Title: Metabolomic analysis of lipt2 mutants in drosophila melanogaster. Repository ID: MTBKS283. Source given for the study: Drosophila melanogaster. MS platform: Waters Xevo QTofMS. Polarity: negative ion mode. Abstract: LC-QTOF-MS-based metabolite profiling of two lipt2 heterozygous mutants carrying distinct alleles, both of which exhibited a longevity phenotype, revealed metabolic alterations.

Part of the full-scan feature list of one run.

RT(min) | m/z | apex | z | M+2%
2.27 | 100.039 | 2.0e0 | - | -
2.29 | 142.977 | 1.4e1 | - | -
2.29 | 96.972 | 6.8e0 | - | -
2.29 | 259.025 | 5.1e0 | - | -
2.31 | 87.048 | 2.0e0 | - | -
2.35 | 111.015 | 2.0e0 | - | -
2.36 | 169.010 | 5.1e0 | - | -
2.49 | 299.001 | 6.5e0 | - | -
2.50 | 143.021 | 3.0e0 | - | -
2.52 | 118.922 | 1.0e1 | - | -
2.52 | 218.010 | 6.1e0 | - | -
2.53 | 96.969 | 6.1e0 | - | -
2.53 | 128.006 | 4.1e0 | - | -
2.62 | 242.970 | 8.1e0 | - | -
2.67 | 60.020 | 8.1e0 | - | -
2.71 | 105.022 | 4.1e0 | - | -
2.74 | 326.112 | 1.2e1 | - | -
2.76 | 201.028 | 6.6e0 | - | -
2.76 | 312.099 | 6.1e0 | - | -
2.76 | 89.023 | 4.1e0 | - | -
2.77 | 414.162 | 1.3e1 | - | -
2.78 | 295.140 | 1.0e1 | - | -
2.78 | 151.084 | 2.0e0 | - | -
2.81 | 128.957 | 1.1e1 | - | -
2.85 | 203.986 | 2.0e0 | - | -
2.87 | 91.003 | 4.1e0 | - | -
2.87 | 168.947 | 3.0e0 | - | -
2.88 | 188.972 | 9.1e0 | - | -
2.89 | 144.044 | 1.2e1 | - | -
2.89 | 142.020 | 1.1e1 | - | -
2.90 | 114.050 | 2.0e0 | - | -
2.91 | 304.031 | 8.1e0 | - | -
2.91 | 244.965 | 6.1e0 | - | -
2.91 | 158.060 | 6.1e0 | - | -
2.94 | 240.968 | 8.1e0 | - | -
2.94 | 70.950 | 2.0e0 | - | -
2.95 | 143.021 | 4.5e0 | - | -
2.97 | 142.014 | 1.1e1 | - | -
2.98 | 118.971 | 3.6e0 | - | -
2.99 | 142.978 | 1.4e1 | - | -
3.01 | 118.922 | 1.0e1 | - | -
3.02 | 128.001 | 4.1e0 | - | -
3.05 | 178.944 | 3.0e0 | - | -
3.07 | 128.955 | 8.1e0 | - | -
3.07 | 188.969 | 7.1e0 | - | -
3.09 | 218.002 | 1.0e1 | - | -
3.11 | 89.028 | 6.1e0 | - | -
3.12 | 96.971 | 5.1e0 | - | -
3.12 | 87.044 | 3.0e0 | - | -
3.13 | 72.944 | 4.1e0 | - | -
3.15 | 192.957 | 3.0e0 | - | -
3.17 | 60.017 | 9.1e0 | - | -
3.17 | 299.001 | 5.1e0 | - | -
3.18 | 114.999 | 4.1e0 | - | -
3.18 | 172.831 | 3.0e0 | - | -
3.19 | 156.104 | 4.1e0 | - | -
3.24 | 128.963 | 9.1e0 | - | -
3.24 | 103.042 | 2.0e0 | - | -
3.25 | 188.972 | 9.1e0 | - | -
3.26 | 118.916 | 7.1e0 | - | -
3.26 | 72.941 | 3.0e0 | - | -
3.27 | 128.956 | 6.1e0 | - | -
3.29 | 170.838 | 6.1e0 | - | -
3.29 | 201.024 | 4.1e0 | - | -
3.30 | 240.972 | 1.3e1 | - | -
3.30 | 91.003 | 4.1e0 | - | -
3.30 | 61.017 | 3.0e0 | - | -
3.31 | 182.970 | 3.0e0 | - | -
3.34 | 142.018 | 8.7e0 | - | -
3.37 | 142.021 | 1.2e1 | - | -
3.41 | 204.131 | 2.0e0 | - | -
3.43 | 257.030 | 5.4e0 | - | -
3.44 | 118.918 | 1.1e1 | - | -
3.44 | 128.008 | 5.1e0 | - | -
3.44 | 230.947 | 3.0e0 | - | -
3.45 | 60.021 | 7.1e0 | - | -
3.45 | 214.988 | 5.1e0 | - | -
3.46 | 96.966 | 6.1e0 | - | -
3.48 | 218.002 | 8.1e0 | - | -
3.48 | 89.022 | 5.1e0 | - | -
3.50 | 178.945 | 4.1e0 | - | -
3.53 | 244.964 | 7.1e0 | - | -
3.53 | 111.030 | 2.0e0 | - | -
3.58 | 188.975 | 1.0e1 | - | -
3.59 | 128.957 | 7.1e0 | - | -
3.60 | 240.965 | 1.1e1 | - | -
3.62 | 87.043 | 4.1e0 | - | -
3.64 | 105.023 | 2.0e0 | - | -
3.65 | 192.059 | 9.1e0 | - | -
3.65 | 174.117 | 3.0e0 | - | -
3.66 | 91.003 | 3.0e0 | - | -
3.67 | 122.023 | 1.1e1 | - | -
3.67 | 220.998 | 6.9e0 | - | -
3.68 | 218.006 | 7.1e0 | - | -
3.68 | 144.976 | 5.1e0 | - | -
3.69 | 142.020 | 1.1e1 | - | -
3.73 | 116.971 | 7.1e0 | - | -
3.75 | 60.017 | 7.3e0 | - | -
3.78 | 121.032 | 7.1e0 | - | -
3.78 | 219.011 | 6.1e0 | - | -
